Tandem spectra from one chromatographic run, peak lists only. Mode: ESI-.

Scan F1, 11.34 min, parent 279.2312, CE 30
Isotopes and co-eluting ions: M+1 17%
[56.9955 4]  [61.9876 100]  [96.9623 17]  [98.9495 6]  [116.9609 4]  [134.8933 10]  [172.9288 11]  [172.9398 6]  [176.9246 15]  [195.0747 4]  [198.9101 42]  [219.1089 6]  [242.8970 2]  [260.9211 29]  [279.2309 37]

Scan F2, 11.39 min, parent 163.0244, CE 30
[61.9882 100]  [76.9693 3]  [91.0202 3]  [100.9283 2]  [116.9186 4]  [125.8996 3]  [135.0441 4]

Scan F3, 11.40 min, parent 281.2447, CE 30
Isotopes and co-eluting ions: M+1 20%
[59.0166 43]  [61.9884 56]  [61.9938 44]  [80.9668 14]  [96.9583 23]  [116.9292 17]  [159.8922 10]  [177.8974 64]  [185.1480 22]  [185.1604 11]  [195.9111 100]  [210.0394 23]

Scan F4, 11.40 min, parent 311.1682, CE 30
[59.0152 4]  [61.9879 6]  [96.9628 2]  [183.0103 10]  [188.9364 5]  [198.9492 2]  [225.0587 1]  [227.2047 1]  [240.0320 3]  [247.2028 3]  [274.8842 16]  [311.1640 100]

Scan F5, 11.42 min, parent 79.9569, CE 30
[45.9946 39]  [61.9886 70]  [63.9645 9]  [79.9585 100]

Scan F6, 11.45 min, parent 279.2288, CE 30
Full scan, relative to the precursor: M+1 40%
[61.9882 100]  [96.9581 40]  [111.0210 15]  [116.9254 4]  [116.9627 28]  [121.0351 12]  [134.8938 17]  [154.9098 12]  [154.9222 5]  [159.0266 9]  [172.9271 48]  [176.9220 10]  [198.9128 97]  [205.1536 26]  [216.9222 27]  [260.9146 8]  [260.9297 12]  [279.2320 99]

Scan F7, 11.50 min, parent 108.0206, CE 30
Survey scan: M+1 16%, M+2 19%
[45.9938 27]  [65.0157 48]  [66.0070 16]  [66.0150 81]  [99.9249 100]  [99.9369 60]

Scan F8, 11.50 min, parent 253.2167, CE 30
[57.0311 7]  [59.0181 20]  [61.9892 91]  [85.0301 25]  [96.9629 9]  [155.0341 11]  [157.1217 100]  [198.9483 38]

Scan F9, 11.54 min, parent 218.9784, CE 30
[59.0140 100]  [60.9920 39]  [61.9865 37]  [64.0620 17]  [64.9312 18]  [76.9695 28]  [100.9241 22]  [116.9293 52]  [117.9306 24]  [118.9324 40]  [119.0182 52]  [126.9025 66]  [133.0147 17]  [138.9455 52]  [139.0298 26]  [147.0812 18]  [154.9406 18]  [200.9615 83]  [201.8482 62]

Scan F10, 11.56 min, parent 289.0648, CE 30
[59.0157 44]  [61.9897 77]  [79.9592 8]  [107.0437 45]  [109.0321 36]  [116.9255 28]  [118.9248 29]  [118.9311 26]  [119.0181 29]  [121.0352 29]  [123.0419 53]  [126.9052 39]  [146.9689 42]  [148.0350 11]  [149.0274 25]  [151.0431 32]  [161.0584 11]  [177.0500 12]  [187.0390 36]  [188.9387 81]  [203.0257 25]  [204.9156 100]  [234.8587 27]  [252.8723 42]  [256.2318 84]  [270.8777 43]  [270.9944 72]

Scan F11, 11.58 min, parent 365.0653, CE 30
[59.0131 34]  [61.9878 21]  [96.9635 10]  [100.9319 29]  [116.9265 33]  [176.8945 10]  [180.8918 27]  [194.9051 100]  [198.9474 12]  [240.2753 5]  [240.8974 26]  [240.9167 3]  [240.9603 7]  [242.8591 9]  [244.9115 3]  [248.9602 10]  [248.9731 21]  [265.1368 10]  [269.2472 23]  [283.2592 4]  [301.2093 15]

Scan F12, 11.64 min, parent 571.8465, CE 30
[61.9881 7]  [146.9656 100]  [231.9391 35]  [231.9627 13]  [248.9723 49]  [316.8932 37]  [401.9014 4]  [405.8171 9]  [405.8383 13]  [468.8614 63]  [571.8458 10]

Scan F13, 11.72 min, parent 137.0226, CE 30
[41.0158 3]  [41.9987 7]  [45.9942 4]  [61.9896 5]  [65.0400 8]  [65.9977 17]  [66.0097 10]  [75.9613 3]  [76.9699 100]  [78.9681 4]  [79.9557 3]  [91.0429 8]  [93.0350 56]  [94.0213 4]  [94.9792 5]  [99.9240 11]  [101.9251 3]  [108.0229 10]  [109.0304 3]  [137.0252 7]

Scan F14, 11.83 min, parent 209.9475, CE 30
[41.9981 7]  [61.9884 48]  [67.0542 3]  [78.9573 20]  [95.0492 40]  [138.0328 14]  [139.0397 100]  [164.8958 4]  [195.1006 4]

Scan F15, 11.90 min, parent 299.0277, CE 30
[59.0140 41]  [61.9893 22]  [96.9565 9]  [119.0402 19]  [167.0351 11]  [223.0298 84]  [253.2460 28]  [257.1254 76]  [266.9659 39]  [280.8926 22]  [280.9103 29]  [280.9879 36]  [282.9883 100]  [283.0157 22]

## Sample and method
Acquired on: ABI Sciex 6600 TripleTOF
Preparation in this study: Frozen holobiont ground, extracted with methanol/acetonitrile/water (2:2:1), dried, reconstituted in acetonitrile/water; HILIC (BEH Amide) LC-MS/MS on TripleTOF 6600, IDA, positive and negative modes.
Method: HILIC, negative mode
Run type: pooled QC
This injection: sample source: holobiont; chromatography: HILIC; ACQUITY UPLC BEH Amide (100 x 2.1mm,1.7um); material: Holobiont
Data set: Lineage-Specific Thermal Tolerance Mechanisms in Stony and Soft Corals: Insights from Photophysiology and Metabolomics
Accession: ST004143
